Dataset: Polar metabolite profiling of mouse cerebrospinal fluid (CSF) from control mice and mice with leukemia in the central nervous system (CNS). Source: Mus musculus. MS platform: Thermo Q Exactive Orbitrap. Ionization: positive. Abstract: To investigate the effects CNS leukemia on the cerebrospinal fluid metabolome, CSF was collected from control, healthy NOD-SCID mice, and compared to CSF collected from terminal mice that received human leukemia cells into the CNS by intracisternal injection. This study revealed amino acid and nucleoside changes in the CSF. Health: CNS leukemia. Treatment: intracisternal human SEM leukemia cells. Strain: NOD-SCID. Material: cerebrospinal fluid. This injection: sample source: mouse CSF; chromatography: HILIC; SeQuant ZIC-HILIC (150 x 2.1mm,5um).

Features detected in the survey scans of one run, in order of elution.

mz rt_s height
145.061 356 2.8e5
363.083 356 2.6e5
142.086 356 2.3e5
303.044 356 2.1e5
221.084 356 2.1e5
418.960 357 1.7e6
116.070 357 9.5e5
120.090 357 7.1e5
150.076 357 6.7e5
242.075 357 4.2e5
91.107 357 3.2e5
277.102 357 3.1e5
138.122 357 3.0e5
362.107 357 2.7e5
250.118 357 2.5e5
347.096 357 2.4e5
193.060 357 2.4e5
141.123 357 2.4e5
284.123 357 2.2e5
245.065 359 1.5e6
118.082 359 1.2e6
180.145 359 6.1e5
139.113 359 3.5e5
263.159 359 3.0e5
118.093 359 2.4e5
206.091 359 2.3e5
333.212 361 5.0e5
284.160 361 2.9e5
120.093 361 2.1e5
90.091 362 2.1e6
253.081 362 2.0e6
210.123 362 1.0e6
362.079 362 8.8e5
193.097 362 7.8e5
209.092 362 6.1e5
265.102 362 4.7e5
175.071 362 3.9e5
267.133 362 3.4e5
182.081 362 2.5e5
354.986 362 2.4e5
392.118 362 2.2e5
240.078 364 1.4e6
136.097 364 1.1e6
248.149 364 9.7e5
166.097 364 8.3e5
202.180 364 6.1e5
218.085 364 5.3e5
294.053 364 4.1e5
306.201 364 4.0e5
281.112 364 3.3e5
434.934 364 3.0e5
174.123 364 3.0e5
242.158 364 2.1e5
245.113 365 1.6e6
130.159 365 1.1e6
137.046 365 1.0e6
239.138 365 9.4e5
300.126 365 3.4e5
142.073 365 2.6e5
150.112 367 2.6e6
275.069 367 1.5e6
157.049 367 4.7e5
136.062 367 2.5e5
406.069 367 2.3e5
228.090 367 2.2e5
296.123 368 3.7e5
133.072 368 3.0e5
325.119 368 2.6e5
294.135 370 6.0e5
120.060 370 5.0e5
178.071 370 5.0e5
390.119 370 3.9e5
154.073 370 3.5e5
167.110 370 2.1e5
270.096 370 2.0e5
184.108 372 1.8e6
120.069 372 5.4e5
198.043 372 2.4e5
246.116 372 2.1e5
240.078 373 2.9e6
814.932 373 2.6e6
226.080 373 2.1e6
299.123 373 2.0e6
216.134 373 1.8e6
207.057 373 1.7e6
254.094 373 1.5e6
445.977 373 9.8e5
127.086 373 6.4e5
163.107 373 6.2e5
209.055 373 5.2e5
263.102 373 3.8e5
187.096 373 3.0e5
281.134 373 2.6e5
296.188 373 2.6e5
252.134 373 2.2e5
315.118 375 1.1e6
162.112 375 7.3e5
516.037 375 5.9e5
303.135 375 3.3e5
120.101 375 3.1e5
154.086 375 2.7e5
200.103 375 2.2e5
199.107 376 1.8e6
317.133 376 1.3e6
158.068 376 1.1e6
246.097 376 9.7e5
205.082 376 5.8e5
202.155 376 5.5e5
278.104 376 3.6e5
120.030 376 2.3e5
268.102 376 2.1e5
104.053 378 9.8e5
220.098 378 8.1e5
240.144 378 7.5e5
203.092 378 6.1e5
228.195 378 4.8e5
229.099 378 4.5e5
359.228 378 3.4e5
107.065 378 2.8e5
102.027 378 2.3e5
133.032 380 2.9e6
109.063 380 1.7e6
404.118 380 1.3e6
155.069 380 1.2e6
203.094 380 6.0e5
104.059 380 5.7e5
837.915 380 2.9e5
251.123 380 2.8e5
336.128 380 2.2e5
142.097 381 1.1e6
120.070 381 7.8e5
276.126 381 7.8e5
102.059 381 7.0e5
204.099 381 6.5e5
218.175 381 6.1e5
140.044 381 4.8e5
283.139 381 4.8e5
102.082 381 3.5e5
392.118 381 2.3e5
131.081 383 1.6e6
141.102 383 2.2e5
316.222 383 2.0e5
170.081 384 1.8e6
292.186 384 1.6e6
124.063 384 1.2e6
273.107 384 9.9e5
120.101 384 6.6e5
265.175 384 5.5e5
166.122 384 5.5e5
286.175 384 4.9e5
140.126 384 3.2e5
136.062 384 2.7e5
318.098 384 2.6e5
321.128 384 2.4e5
80.049 384 2.1e5
72.044 386 2.7e6
249.108 386 2.0e6
129.066 386 1.7e6
74.060 386 1.7e6
274.139 386 9.9e5
247.109 386 6.3e5
103.052 386 4.9e5
392.287 386 4.1e5
172.116 386 4.1e5
248.112 386 4.1e5
220.129 386 4.1e5
182.129 386 3.8e5
301.119 386 3.5e5
272.123 386 3.4e5
289.091 386 3.1e5
630.047 386 2.8e5
392.135 386 2.5e5
347.096 386 2.2e5
196.106 387 2.0e6
102.058 387 7.0e5
291.154 387 6.3e5
234.076 387 6.0e5
199.063 387 5.6e5
324.145 387 4.6e5
230.102 387 4.3e5
349.140 387 4.2e5
341.154 387 4.0e5
85.028 387 3.6e5
125.023 387 3.5e5
295.149 387 3.3e5
320.114 387 3.3e5
158.092 387 2.9e5
120.030 387 2.8e5
433.264 387 2.6e5
288.155 387 2.5e5
202.095 387 2.5e5
838.912 387 2.3e5
174.112 387 2.1e5
358.196 387 2.0e5
194.111 389 1.4e6
836.913 389 8.3e5
195.099 389 5.7e5
194.029 389 4.4e5
214.118 389 4.3e5
178.107 389 3.9e5
